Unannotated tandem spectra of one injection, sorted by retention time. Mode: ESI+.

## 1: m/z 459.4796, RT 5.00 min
mz_values: [230.247, 231.249, 453.814]
intensity_values: [1.00, 0.12, 0.03]

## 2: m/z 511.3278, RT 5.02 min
mz_values: [119.083, 177.112, 237.070, 256.230, 262.194, 366.230, 491.297, 508.833, 509.296, 511.335]
intensity_values: [0.10, 0.07, 0.09, 0.08, 0.07, 0.08, 0.08, 0.19, 0.08, 1.00]

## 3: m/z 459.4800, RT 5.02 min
mz_values: [90.062, 215.184, 230.247, 231.252, 337.199, 357.010, 415.275, 439.742, 455.182, 459.485]
intensity_values: [0.11, 0.11, 1.00, 0.22, 0.09, 0.13, 0.10, 0.09, 0.10, 0.53]

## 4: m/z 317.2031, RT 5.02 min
mz_values: [161.132, 169.100, 173.128, 201.165, 215.142, 215.179, 227.177, 271.204, 272.207, 301.231]
intensity_values: [0.16, 0.14, 0.16, 0.36, 0.44, 0.33, 0.15, 1.00, 0.61, 0.18]

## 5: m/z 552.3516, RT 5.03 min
mz_values: [149.024, 193.050, 194.052, 359.078, 385.094, 386.096, 454.342, 511.340, 512.340, 533.103]
intensity_values: [0.50, 1.00, 0.11, 0.09, 0.55, 0.12, 0.08, 0.48, 0.16, 0.13]

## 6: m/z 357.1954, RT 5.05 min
mz_values: [111.053, 149.018, 179.093, 252.167, 275.242, 300.147, 317.215, 341.243, 348.219, 355.195]
intensity_values: [0.72, 0.65, 0.82, 0.78, 0.89, 0.73, 0.98, 0.81, 0.80, 1.00]

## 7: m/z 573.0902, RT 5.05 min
mz_values: [105.068, 146.105, 169.123, 183.178, 194.052, 210.119, 221.133, 355.200, 536.295, 571.342]
intensity_values: [0.81, 0.70, 1.00, 0.63, 0.64, 0.76, 0.76, 0.70, 0.62, 0.77]

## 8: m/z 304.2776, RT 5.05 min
mz_values: [107.070, 198.996, 212.250, 242.245, 256.262, 257.223, 258.239, 260.241, 280.868, 301.218]
intensity_values: [0.40, 0.31, 0.56, 0.47, 1.00, 0.34, 0.40, 0.46, 0.25, 0.34]

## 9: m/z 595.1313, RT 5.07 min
mz_values: [149.024, 193.050, 237.075, 238.077, 341.062, 385.092, 429.118, 430.119, 577.135, 578.134]
intensity_values: [0.11, 1.00, 0.58, 0.13, 0.11, 0.67, 0.37, 0.12, 0.61, 0.21]

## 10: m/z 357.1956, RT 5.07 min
mz_values: [193.049, 221.082, 238.076, 273.026, 297.889, 317.044, 326.053, 340.183, 341.237, 355.163]
intensity_values: [0.50, 0.61, 1.00, 0.89, 0.59, 0.86, 0.63, 0.47, 0.79, 0.99]

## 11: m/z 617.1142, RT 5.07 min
mz_values: [187.091, 191.127, 193.049, 233.170, 238.080, 289.139, 317.211, 323.008, 369.173, 375.202]
intensity_values: [0.54, 0.56, 1.00, 0.53, 0.46, 0.60, 0.55, 0.58, 0.63, 0.53]

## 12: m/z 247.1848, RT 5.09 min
mz_values: [93.057, 137.132, 155.143, 156.145, 173.146, 218.157, 229.179, 230.187]
intensity_values: [0.05, 0.08, 0.51, 0.15, 0.07, 0.05, 1.00, 0.11]

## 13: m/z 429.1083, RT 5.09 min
mz_values: [103.075, 193.051, 193.157, 232.069, 249.973, 254.248, 298.270, 341.072, 346.140, 385.092]
intensity_values: [0.14, 0.30, 0.12, 0.14, 0.11, 1.00, 0.15, 0.29, 0.10, 0.21]

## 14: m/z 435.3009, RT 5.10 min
mz_values: [90.976, 117.086, 173.128, 191.157, 228.119, 353.277, 399.297, 400.300, 417.295, 433.253]
intensity_values: [0.30, 0.27, 0.63, 0.31, 0.56, 0.34, 0.27, 0.31, 1.00, 0.51]

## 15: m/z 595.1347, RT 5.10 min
mz_values: [101.061, 237.074, 238.087, 268.165, 272.912, 350.001, 385.100, 386.105, 577.122, 578.150]
intensity_values: [0.41, 0.63, 0.42, 0.40, 0.35, 0.65, 1.00, 0.72, 0.85, 0.39]

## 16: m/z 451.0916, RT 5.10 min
mz_values: [89.058, 127.116, 133.084, 211.148, 212.197, 303.010, 353.279, 386.218, 402.124, 436.317]
intensity_values: [0.77, 0.91, 0.96, 0.81, 0.67, 0.60, 0.64, 1.00, 0.76, 0.67]

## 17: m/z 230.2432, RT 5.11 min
mz_values: [195.146, 199.987, 202.132, 212.230, 214.195, 222.773, 222.893]
intensity_values: [0.81, 1.00, 0.74, 0.47, 1.00, 0.34, 0.17]

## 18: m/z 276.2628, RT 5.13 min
mz_values: [121.097, 183.167, 185.218, 206.099, 229.201, 253.987, 257.215, 270.991, 274.276, 276.267]
intensity_values: [0.06, 0.18, 0.23, 0.20, 0.17, 0.21, 0.22, 0.14, 0.24, 1.00]

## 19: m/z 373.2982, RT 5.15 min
mz_values: [118.086, 174.984, 202.846, 254.248, 255.248, 303.236, 326.967, 355.073, 365.782, 371.265]
intensity_values: [0.05, 0.04, 0.04, 1.00, 0.12, 0.04, 0.04, 0.04, 0.04, 0.04]

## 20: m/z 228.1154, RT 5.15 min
mz_values: [83.077, 105.070, 105.140, 122.065, 164.943, 172.086, 200.057]
intensity_values: [1.00, 0.49, 0.16, 0.69, 0.31, 0.53, 0.16]

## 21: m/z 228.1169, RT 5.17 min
mz_values: [83.083, 101.059, 121.100, 191.177, 193.154, 226.111, 228.121]
intensity_values: [0.11, 0.12, 0.15, 0.19, 0.15, 0.07, 1.00]

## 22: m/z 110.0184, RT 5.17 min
mz_values: [82.014, 94.051, 99.011, 110.022]
intensity_values: [0.87, 0.19, 1.00, 0.92]

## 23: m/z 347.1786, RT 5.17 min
mz_values: [102.061, 199.163, 203.874, 219.105, 222.099, 226.212, 231.087, 277.179, 311.179, 347.182]
intensity_values: [0.13, 0.12, 0.14, 0.13, 0.12, 0.17, 0.12, 0.15, 0.16, 1.00]

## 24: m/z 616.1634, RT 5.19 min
mz_values: [230.147, 254.859, 332.189, 429.117, 498.148, 530.572, 557.174, 558.165, 582.365, 598.930]
intensity_values: [0.31, 0.24, 0.25, 0.26, 1.00, 0.25, 0.84, 0.73, 0.25, 0.24]

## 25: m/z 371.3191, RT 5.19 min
mz_values: [268.264, 269.267]
intensity_values: [1.00, 0.21]

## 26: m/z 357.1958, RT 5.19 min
mz_values: [183.102, 228.118, 228.882, 268.261, 271.202, 280.118, 332.998, 339.190, 340.197, 355.197]
intensity_values: [0.24, 0.22, 0.21, 0.21, 0.26, 0.24, 0.20, 1.00, 0.61, 0.20]

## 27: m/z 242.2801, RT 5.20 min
mz_values: [115.074, 183.136]
intensity_values: [0.83, 1.00]

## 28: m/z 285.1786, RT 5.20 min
mz_values: [85.066, 85.102, 91.059, 176.922, 183.103, 199.167, 211.104, 228.123, 267.172, 268.262]
intensity_values: [0.40, 0.29, 0.53, 0.34, 0.43, 0.37, 0.34, 0.43, 0.35, 1.00]

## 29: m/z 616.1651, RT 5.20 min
mz_values: [101.060, 184.046, 357.211, 409.258, 498.149, 499.149, 557.164, 558.163, 559.948, 616.173]
intensity_values: [0.09, 0.09, 0.09, 0.09, 0.15, 0.13, 0.43, 0.16, 0.09, 1.00]

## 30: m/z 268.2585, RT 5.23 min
mz_values: [107.088, 154.056, 177.165, 199.093, 207.133, 208.098, 209.006, 209.052, 245.085, 263.057]
intensity_values: [0.70, 1.00, 0.73, 0.46, 0.43, 0.40, 0.38, 0.40, 0.84, 0.42]

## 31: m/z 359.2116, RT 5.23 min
mz_values: [175.109, 191.083, 203.141, 226.217, 230.164, 315.155, 323.955, 342.206, 357.201, 357.286]
intensity_values: [0.21, 0.21, 0.27, 0.16, 0.20, 0.14, 0.15, 0.17, 1.00, 0.19]

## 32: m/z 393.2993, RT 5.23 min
mz_values: [119.087, 149.027, 177.108, 197.160, 201.192, 202.982, 306.162, 329.169, 335.303, 380.658]
intensity_values: [0.75, 0.49, 0.77, 0.95, 0.75, 0.61, 1.00, 0.55, 0.91, 0.64]

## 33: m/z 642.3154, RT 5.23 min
mz_values: [437.194, 438.195, 439.199]
intensity_values: [1.00, 0.25, 0.13]

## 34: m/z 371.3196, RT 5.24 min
mz_values: [268.263, 269.268]
intensity_values: [1.00, 0.16]

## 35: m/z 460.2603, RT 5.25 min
mz_values: [105.069, 119.085, 120.087, 133.071, 135.080, 281.143, 295.118, 410.125, 415.213, 416.215]
intensity_values: [0.05, 1.00, 0.12, 0.07, 0.21, 0.11, 0.09, 0.06, 0.95, 0.26]

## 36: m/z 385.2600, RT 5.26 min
mz_values: [103.059, 176.102, 185.092, 186.094, 203.103, 205.110, 383.689]
intensity_values: [0.04, 0.03, 1.00, 0.10, 0.33, 0.03, 0.03]

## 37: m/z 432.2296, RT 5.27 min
mz_values: [100.046, 119.083, 135.079, 192.111, 219.038, 226.116, 228.124, 372.125, 397.287, 415.224]
intensity_values: [0.22, 0.93, 0.53, 0.19, 0.16, 0.18, 1.00, 0.22, 0.22, 0.64]

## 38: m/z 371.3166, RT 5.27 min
mz_values: [109.104, 171.100, 186.877, 267.001, 268.263, 269.267, 313.178, 333.238, 337.231, 369.249]
intensity_values: [0.07, 0.05, 0.06, 0.05, 1.00, 0.18, 0.07, 0.07, 0.05, 0.07]

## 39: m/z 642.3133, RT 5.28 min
mz_values: [133.085, 147.093, 227.246, 231.069, 302.077, 321.252, 418.356, 437.194, 438.193, 640.479]
intensity_values: [0.21, 0.26, 0.25, 0.24, 0.26, 0.25, 0.23, 1.00, 0.37, 0.66]

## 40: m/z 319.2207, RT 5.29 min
mz_values: [105.067, 125.128, 149.094, 167.106, 172.110, 177.095, 193.126, 244.082, 273.221, 274.221]
intensity_values: [0.12, 0.12, 0.12, 0.17, 0.14, 0.12, 0.14, 0.13, 1.00, 0.37]

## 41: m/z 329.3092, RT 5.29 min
mz_values: [89.063, 268.262, 269.265, 309.259]
intensity_values: [0.03, 1.00, 0.10, 0.04]

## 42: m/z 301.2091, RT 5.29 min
mz_values: [105.065, 123.118, 147.116, 160.122, 193.124, 201.165, 255.210, 261.976, 285.197, 301.214]
intensity_values: [0.20, 0.22, 0.16, 0.21, 0.25, 0.19, 0.36, 0.28, 0.16, 1.00]

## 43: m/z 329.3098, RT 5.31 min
mz_values: [268.264, 269.267]
intensity_values: [1.00, 0.17]

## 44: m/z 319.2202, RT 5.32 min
mz_values: [119.084, 138.135, 241.261, 255.212, 257.233, 273.220, 274.178, 274.230, 301.218, 302.232]
intensity_values: [0.17, 0.18, 0.19, 0.21, 0.40, 1.00, 0.25, 0.27, 0.57, 0.21]

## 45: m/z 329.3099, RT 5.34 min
mz_values: [268.263, 269.269, 270.302]
intensity_values: [1.00, 0.12, 0.03]

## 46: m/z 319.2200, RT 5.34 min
mz_values: [167.137, 187.147, 197.139, 246.226, 255.211, 271.201, 273.225, 274.224, 301.218, 317.214]
intensity_values: [0.22, 0.19, 0.20, 0.19, 0.29, 0.18, 1.00, 0.21, 0.37, 0.45]

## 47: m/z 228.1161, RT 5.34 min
mz_values: [156.089, 186.961, 191.172]
intensity_values: [0.81, 0.18, 1.00]

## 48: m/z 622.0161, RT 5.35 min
mz_values: [172.110, 186.967, 279.204, 307.215, 310.931, 325.145, 393.966, 398.155, 540.016, 620.438]
intensity_values: [0.47, 0.56, 0.59, 0.81, 0.51, 1.00, 0.77, 0.49, 0.72, 0.63]

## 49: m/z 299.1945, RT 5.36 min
mz_values: [126.076, 133.099, 155.084, 197.131, 211.150, 222.138, 253.195, 254.196, 255.205, 299.199]
intensity_values: [0.11, 0.12, 0.22, 0.12, 0.25, 0.09, 1.00, 0.18, 0.09, 0.85]

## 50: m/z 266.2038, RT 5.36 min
mz_values: [98.984, 157.016, 192.090, 227.101, 247.227]
intensity_values: [1.00, 0.13, 0.20, 0.31, 0.27]

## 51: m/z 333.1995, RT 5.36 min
mz_values: [161.132, 189.130, 226.215, 227.180, 227.220, 241.190, 243.178, 249.902, 269.186, 287.199]
intensity_values: [0.11, 0.17, 0.34, 0.12, 0.17, 0.11, 0.17, 0.12, 0.21, 1.00]

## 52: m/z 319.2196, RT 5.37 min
mz_values: [145.094, 163.111, 167.144, 169.099, 218.220, 255.207, 273.220, 274.216, 301.222, 317.210]
intensity_values: [0.24, 0.19, 0.16, 0.19, 0.15, 0.42, 1.00, 0.18, 0.17, 0.40]

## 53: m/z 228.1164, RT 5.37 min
mz_values: [128.976, 156.088, 177.121, 185.114, 188.077, 196.110, 212.072]
intensity_values: [0.66, 1.00, 0.42, 0.26, 0.61, 0.74, 0.95]

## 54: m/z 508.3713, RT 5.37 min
mz_values: [226.215, 314.271, 315.277, 358.292, 359.297, 363.158, 402.319, 446.348, 490.376, 508.377]
intensity_values: [0.25, 0.60, 0.25, 1.00, 0.41, 0.26, 0.42, 0.26, 0.34, 0.38]

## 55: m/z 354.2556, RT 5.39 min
mz_values: [109.100, 147.113, 239.116, 246.861, 255.209, 267.172, 291.241, 319.241, 320.241, 337.232]
intensity_values: [0.83, 0.64, 0.64, 0.86, 0.73, 0.60, 0.72, 1.00, 0.67, 0.77]

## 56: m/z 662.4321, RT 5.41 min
mz_values: [177.112, 185.161, 193.045, 239.038, 241.176, 325.149, 359.236, 619.207, 648.484, 659.387]
intensity_values: [0.89, 0.68, 0.64, 0.65, 0.65, 1.00, 0.92, 0.64, 0.82, 0.75]

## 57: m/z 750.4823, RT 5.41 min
mz_values: [130.076, 169.106, 237.064, 325.154, 341.111, 349.186, 588.709, 613.798, 708.409, 748.531]
intensity_values: [0.79, 0.98, 0.86, 0.93, 0.78, 0.76, 1.00, 0.76, 0.79, 0.88]

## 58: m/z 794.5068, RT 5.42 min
mz_values: [120.079, 187.119, 372.125, 390.341, 449.164, 467.186, 491.375, 504.332, 679.897, 773.543]
intensity_values: [0.87, 1.00, 0.71, 0.84, 0.93, 0.87, 0.71, 0.80, 0.80, 0.95]

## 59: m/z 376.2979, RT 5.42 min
mz_values: [175.114, 194.146, 226.216, 227.213, 227.230, 227.250, 238.133, 239.112, 307.196, 358.297]
intensity_values: [0.06, 0.09, 1.00, 0.11, 0.10, 0.09, 0.07, 0.06, 0.06, 0.05]

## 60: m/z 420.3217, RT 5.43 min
mz_values: [167.035, 175.986, 199.153, 226.219, 227.219, 260.152, 323.223, 355.167, 376.298, 381.202]
intensity_values: [0.10, 0.09, 0.10, 1.00, 0.16, 0.09, 0.10, 0.11, 0.15, 0.11]

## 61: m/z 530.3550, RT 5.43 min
mz_values: [89.068, 162.032, 191.125, 214.257, 228.119, 243.103, 267.995, 325.132, 384.320, 505.184]
intensity_values: [0.49, 0.49, 0.37, 0.38, 1.00, 0.44, 0.41, 0.54, 0.38, 0.46]

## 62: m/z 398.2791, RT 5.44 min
mz_values: [88.096, 217.106, 329.182, 351.236, 355.146, 357.226, 359.234, 361.164, 379.303, 380.139]
intensity_values: [1.00, 0.83, 0.49, 0.39, 0.48, 0.35, 0.34, 0.46, 0.48, 0.43]

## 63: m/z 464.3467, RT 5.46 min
mz_values: [105.070, 208.174, 226.169, 226.214, 227.221, 255.166, 271.123, 338.220, 427.237, 450.277]
intensity_values: [0.47, 0.42, 0.31, 1.00, 0.74, 0.27, 0.29, 0.32, 0.42, 0.37]

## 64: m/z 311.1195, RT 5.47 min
mz_values: [142.942, 183.951, 223.156, 229.194, 294.176]
intensity_values: [0.59, 0.56, 0.84, 0.77, 1.00]

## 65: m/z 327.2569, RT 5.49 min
mz_values: [123.079, 142.940, 218.192, 226.216, 227.226, 240.192, 268.266, 287.143, 301.272, 307.174]
intensity_values: [0.06, 0.08, 0.05, 1.00, 0.05, 0.04, 0.05, 0.05, 0.07, 0.04]

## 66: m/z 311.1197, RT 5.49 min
mz_values: [127.145, 142.944, 155.184, 197.060, 258.152, 270.102, 275.210, 292.248, 293.210, 295.227]
intensity_values: [0.67, 0.65, 0.75, 0.65, 0.84, 0.78, 0.66, 0.65, 0.64, 1.00]

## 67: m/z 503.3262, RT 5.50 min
mz_values: [187.148, 189.166, 223.171, 393.324, 411.326, 439.319, 440.318, 457.334, 458.337, 486.342]
intensity_values: [0.16, 0.20, 0.12, 0.24, 0.54, 0.25, 0.15, 1.00, 0.33, 0.13]

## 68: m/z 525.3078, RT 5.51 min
mz_values: [107.089, 131.070, 189.107, 193.051, 300.722, 411.327, 481.337, 487.208, 514.787, 525.315]
intensity_values: [0.17, 0.14, 0.14, 0.18, 0.12, 0.15, 0.13, 0.15, 0.15, 1.00]

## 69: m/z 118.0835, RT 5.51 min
mz_values: [92.048, 118.085]
intensity_values: [0.12, 1.00]

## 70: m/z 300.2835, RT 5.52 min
mz_values: [104.069, 159.857, 199.113, 253.260, 255.211, 273.225, 279.220, 282.279, 282.321, 283.287]
intensity_values: [0.16, 0.20, 0.15, 0.23, 0.30, 0.17, 0.19, 1.00, 0.17, 0.48]

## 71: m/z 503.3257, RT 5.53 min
mz_values: [108.088, 167.106, 187.142, 197.002, 203.184, 207.172, 217.159, 321.234, 457.331, 501.232]
intensity_values: [0.43, 0.55, 0.43, 0.42, 0.45, 0.70, 0.41, 0.55, 1.00, 0.46]

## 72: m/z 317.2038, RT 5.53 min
mz_values: [173.131, 187.116, 215.142, 217.043, 235.063, 239.205, 253.195, 271.212, 299.207, 301.218]
intensity_values: [0.36, 0.68, 0.77, 0.49, 0.43, 0.43, 0.49, 1.00, 0.90, 0.40]

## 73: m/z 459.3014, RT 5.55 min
mz_values: [187.150, 188.147, 189.163, 221.156, 369.280, 377.285, 395.298, 396.297, 441.301, 442.303]
intensity_values: [0.22, 0.09, 0.16, 0.09, 0.08, 0.16, 0.31, 0.17, 1.00, 0.32]

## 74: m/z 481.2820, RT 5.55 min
mz_values: [87.042, 163.148, 168.127, 213.106, 218.148, 254.243, 306.281, 351.144, 431.265, 467.363]
intensity_values: [0.66, 0.82, 1.00, 0.94, 0.67, 0.67, 0.66, 0.72, 0.72, 0.76]

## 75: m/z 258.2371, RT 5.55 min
mz_values: [76.076, 77.042, 89.062, 109.099, 141.069, 183.043, 196.067, 240.235, 241.237, 242.217]
intensity_values: [1.00, 0.27, 0.31, 0.09, 0.55, 0.29, 0.33, 0.26, 0.30, 0.28]

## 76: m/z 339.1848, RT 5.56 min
mz_values: [111.109, 202.173, 223.089, 230.197, 242.045, 280.229, 321.181, 322.185, 337.089, 337.179]
intensity_values: [0.25, 0.18, 0.21, 0.18, 0.17, 0.48, 1.00, 0.73, 0.28, 0.20]

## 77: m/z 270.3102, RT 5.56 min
mz_values: [135.115, 190.943, 251.940, 268.261]
intensity_values: [1.00, 0.97, 0.84, 0.77]

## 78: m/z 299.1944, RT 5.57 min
mz_values: [155.086, 171.118, 173.132, 183.119, 197.133, 211.148, 239.143, 253.195, 254.196, 281.185]
intensity_values: [0.07, 0.05, 0.07, 0.06, 0.06, 0.27, 0.06, 1.00, 0.20, 0.09]

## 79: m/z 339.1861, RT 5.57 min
mz_values: [107.069, 223.140, 257.228, 295.229, 303.229, 317.243, 321.147, 321.185, 321.265, 322.185]
intensity_values: [0.07, 0.08, 0.12, 0.06, 0.15, 0.08, 0.17, 1.00, 0.13, 0.08]

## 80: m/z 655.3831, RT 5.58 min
mz_values: [160.124, 168.108, 194.049, 321.182, 322.183, 339.194, 340.194, 493.761, 650.234, 655.389]
intensity_values: [0.08, 0.10, 0.08, 0.68, 0.09, 1.00, 0.25, 0.09, 0.09, 0.11]

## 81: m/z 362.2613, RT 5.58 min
mz_values: [197.130, 231.058, 253.197, 276.250, 303.233, 304.230, 321.148, 321.245, 322.177, 343.325]
intensity_values: [0.60, 0.46, 0.61, 0.35, 1.00, 0.68, 0.55, 0.82, 0.38, 0.45]

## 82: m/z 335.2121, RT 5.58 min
mz_values: [107.085, 109.101, 131.109, 153.086, 271.211, 275.108, 317.209, 318.173, 319.239, 333.216]
intensity_values: [0.78, 0.62, 0.67, 0.66, 0.90, 1.00, 0.66, 0.95, 0.90, 0.61]

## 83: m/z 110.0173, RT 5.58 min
mz_values: [86.863, 87.002, 90.949, 95.947, 99.010, 110.018]
intensity_values: [0.78, 0.67, 0.50, 0.81, 0.76, 1.00]

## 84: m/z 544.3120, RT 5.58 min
mz_values: [87.080, 133.083, 177.152, 226.079, 228.121, 253.083, 340.198, 377.454, 429.370, 507.509]
intensity_values: [0.09, 0.10, 0.10, 0.10, 1.00, 0.12, 0.10, 0.09, 0.14, 0.11]

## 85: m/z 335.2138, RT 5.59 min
mz_values: [145.098, 201.163, 213.161, 247.178, 249.147, 259.173, 271.204, 289.216, 299.196, 333.210]
intensity_values: [0.34, 0.45, 0.85, 0.45, 0.36, 0.43, 1.00, 0.61, 0.40, 0.33]

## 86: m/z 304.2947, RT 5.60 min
mz_values: [91.056, 109.104, 120.104, 161.128, 226.217, 227.216, 231.087, 302.261, 302.337, 304.298]
intensity_values: [0.15, 0.12, 0.09, 0.07, 0.39, 0.09, 0.07, 0.09, 0.08, 1.00]

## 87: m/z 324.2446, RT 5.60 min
mz_values: [85.102, 176.152, 247.098, 257.020, 279.852, 306.178, 306.240, 322.151, 324.249]
intensity_values: [0.15, 0.15, 0.21, 0.13, 0.06, 0.14, 0.17, 0.26, 1.00]

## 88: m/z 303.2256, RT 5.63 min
mz_values: [93.074, 159.097, 173.128, 193.123, 213.225, 233.155, 257.230, 274.164, 288.057, 303.230]
intensity_values: [0.18, 0.24, 0.20, 0.28, 0.20, 0.19, 0.29, 0.18, 0.18, 1.00]

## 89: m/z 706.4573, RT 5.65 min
mz_values: [245.230, 367.150, 367.178, 367.228, 389.220, 402.324, 407.109, 503.288, 704.495, 706.468]
intensity_values: [0.03, 0.04, 0.03, 0.03, 0.04, 0.04, 0.05, 0.04, 0.03, 1.00]

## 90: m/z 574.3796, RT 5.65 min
mz_values: [97.064, 129.090, 201.100, 253.154, 307.238, 345.221, 392.722, 513.059, 517.113, 572.448]
intensity_values: [0.75, 1.00, 0.64, 0.60, 0.65, 0.61, 0.70, 0.68, 0.72, 0.67]

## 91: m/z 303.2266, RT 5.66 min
mz_values: [147.043, 157.101, 167.161, 199.143, 218.117, 225.125, 226.100, 252.099, 255.209, 301.210]
intensity_values: [0.39, 0.42, 0.29, 0.30, 0.47, 0.33, 0.27, 0.27, 1.00, 0.36]

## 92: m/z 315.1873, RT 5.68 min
mz_values: [171.078, 173.098, 187.113, 188.114, 199.110, 213.125, 225.131, 227.142, 269.189, 308.897]
intensity_values: [0.20, 0.13, 1.00, 0.23, 0.21, 0.11, 0.07, 0.25, 0.11, 0.06]

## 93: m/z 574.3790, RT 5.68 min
mz_values: [147.099, 193.050, 225.140, 258.275, 259.271, 471.316, 553.290, 571.323, 572.423, 574.387]
intensity_values: [0.18, 0.16, 0.13, 0.14, 0.15, 0.13, 0.13, 0.13, 0.35, 1.00]

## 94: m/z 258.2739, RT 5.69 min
mz_values: [89.058, 103.072, 188.156, 195.084, 213.184, 216.924, 231.132, 235.163, 240.283, 256.299]
intensity_values: [0.21, 0.17, 0.10, 0.21, 0.08, 0.17, 0.20, 0.20, 0.05, 1.00]

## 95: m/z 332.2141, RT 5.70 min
mz_values: [149.065, 187.112, 214.128, 227.141, 269.186, 269.263, 271.222, 315.195, 316.198, 317.205]
intensity_values: [0.07, 0.34, 0.04, 0.05, 0.06, 0.05, 0.06, 1.00, 0.16, 0.06]

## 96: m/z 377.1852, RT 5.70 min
mz_values: [187.113, 297.251, 315.188, 316.200, 319.227, 333.670, 337.180, 345.690, 358.339, 375.334]
intensity_values: [0.15, 0.15, 0.39, 0.32, 1.00, 0.18, 0.98, 0.19, 0.17, 0.18]

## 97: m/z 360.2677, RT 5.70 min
mz_values: [152.015, 187.111, 212.233, 226.218, 255.247, 256.228, 315.198, 318.299, 338.163, 358.125]
intensity_values: [0.70, 0.47, 0.47, 0.46, 0.82, 0.45, 0.90, 1.00, 0.56, 0.56]

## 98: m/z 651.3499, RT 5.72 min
mz_values: [99.118, 125.130, 136.066, 333.210, 337.179, 338.187, 481.369, 492.380, 529.331, 591.234]
intensity_values: [0.13, 0.09, 0.09, 0.10, 1.00, 0.35, 0.09, 0.09, 0.10, 0.10]

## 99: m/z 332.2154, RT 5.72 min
mz_values: [175.150, 187.114, 227.141, 248.141, 258.200, 273.176, 287.209, 297.182, 315.194, 316.196]
intensity_values: [0.31, 0.37, 0.30, 0.30, 0.30, 0.28, 0.33, 0.36, 1.00, 0.91]

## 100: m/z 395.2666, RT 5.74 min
mz_values: [163.147, 203.143, 333.138, 337.171, 351.169, 357.293, 364.874, 377.196, 379.142, 391.897]
intensity_values: [0.19, 0.48, 0.87, 0.61, 0.46, 0.31, 0.28, 1.00, 0.64, 0.39]

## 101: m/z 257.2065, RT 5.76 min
mz_values: [188.129, 198.108, 201.125, 201.186, 237.153, 239.200, 255.251, 257.209]
intensity_values: [0.18, 0.10, 0.22, 0.21, 0.25, 0.14, 0.10, 1.00]

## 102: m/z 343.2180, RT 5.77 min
mz_values: [116.071, 145.098, 190.132, 223.197, 245.250, 262.271, 283.160, 301.116, 341.210, 341.256]
intensity_values: [0.15, 0.15, 0.12, 0.09, 0.13, 0.24, 0.14, 0.13, 1.00, 0.10]

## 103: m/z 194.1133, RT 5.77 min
mz_values: [117.098, 135.043, 136.968, 174.957, 194.117]
intensity_values: [0.07, 0.11, 0.03, 0.11, 1.00]

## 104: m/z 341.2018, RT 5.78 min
mz_values: [200.157, 203.112, 241.109, 262.273, 281.217, 295.202, 317.183, 339.133, 339.194, 339.340]
intensity_values: [0.12, 0.15, 0.16, 0.13, 0.22, 0.15, 0.23, 0.14, 1.00, 0.12]

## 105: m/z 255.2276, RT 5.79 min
mz_values: [157.124, 177.168, 197.054, 214.257, 237.151, 237.223, 255.227]
intensity_values: [0.39, 0.40, 0.44, 1.00, 0.47, 0.31, 0.48]

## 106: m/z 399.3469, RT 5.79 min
mz_values: [151.099, 296.295, 297.300, 319.290, 320.285]
intensity_values: [0.04, 1.00, 0.25, 0.10, 0.04]

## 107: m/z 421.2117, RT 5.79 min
mz_values: [103.092, 135.079, 151.075, 228.998, 317.182, 318.265, 341.264, 342.266, 343.279, 396.203]
intensity_values: [0.24, 0.16, 0.13, 0.19, 0.19, 0.15, 1.00, 0.28, 0.15, 0.18]

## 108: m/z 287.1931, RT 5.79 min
mz_values: [111.082, 133.068, 174.136, 213.123, 227.142, 228.146, 231.136, 240.231, 245.092, 266.060]
intensity_values: [0.79, 0.56, 0.45, 1.00, 0.83, 0.47, 0.46, 0.59, 0.48, 0.44]

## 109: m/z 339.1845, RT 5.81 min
mz_values: [87.042, 137.096, 191.100, 202.165, 273.212, 273.889, 302.208, 303.211, 337.084, 337.235]
intensity_values: [1.00, 0.96, 0.79, 0.53, 0.50, 0.42, 0.45, 0.40, 0.76, 0.46]

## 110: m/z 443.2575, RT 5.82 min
mz_values: [133.087, 195.122, 239.167, 247.173, 363.314, 364.344, 381.163, 425.341, 427.325, 443.253]
intensity_values: [0.40, 0.25, 0.22, 0.19, 1.00, 0.52, 0.32, 0.21, 0.21, 0.19]

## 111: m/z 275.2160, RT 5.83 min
mz_values: [85.101, 95.086, 109.100, 183.175, 184.178, 201.184, 257.211, 258.213, 275.218]
intensity_values: [0.05, 0.06, 0.05, 0.89, 0.10, 0.08, 1.00, 0.11, 0.05]

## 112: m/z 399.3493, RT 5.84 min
mz_values: [124.039, 151.095, 159.079, 296.297, 297.303, 319.288, 341.212, 359.174, 363.186, 382.186]
intensity_values: [0.14, 0.31, 0.12, 1.00, 0.24, 0.31, 0.10, 0.18, 0.10, 0.11]

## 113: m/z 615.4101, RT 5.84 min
mz_values: [297.204, 298.207, 323.204, 339.192, 341.209, 342.212, 382.238, 383.243]
intensity_values: [0.75, 0.09, 0.03, 0.03, 1.00, 0.19, 0.08, 0.04]

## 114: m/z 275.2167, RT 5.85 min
mz_values: [81.068, 95.084, 109.101, 165.164, 183.173, 184.178, 201.189, 257.210, 258.215, 275.220]
intensity_values: [0.04, 0.11, 0.11, 0.05, 0.95, 0.06, 0.06, 1.00, 0.09, 0.04]

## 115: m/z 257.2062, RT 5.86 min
mz_values: [85.099, 95.089, 153.124, 183.174, 185.173, 192.085, 193.086, 201.181, 220.206, 234.077]
intensity_values: [1.00, 0.86, 0.55, 0.87, 0.88, 0.78, 0.98, 0.83, 0.99, 0.70]

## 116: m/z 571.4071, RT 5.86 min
mz_values: [270.247, 297.203, 298.207, 338.231, 415.253, 552.415]
intensity_values: [0.04, 1.00, 0.17, 0.03, 0.04, 0.04]

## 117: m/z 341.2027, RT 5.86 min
mz_values: [221.091, 245.725, 246.212, 262.270, 339.187, 339.290]
intensity_values: [0.73, 0.27, 0.29, 0.84, 0.61, 1.00]

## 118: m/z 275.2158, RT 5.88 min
mz_values: [95.084, 109.102, 165.167, 182.806, 183.171, 183.192, 214.840, 246.229, 257.210, 258.213]
intensity_values: [0.24, 0.34, 0.20, 0.11, 0.34, 0.23, 0.14, 0.15, 1.00, 0.20]

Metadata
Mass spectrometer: maXis
Preparation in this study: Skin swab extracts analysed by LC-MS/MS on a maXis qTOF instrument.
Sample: run type: pooled QC
Data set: skin swabs
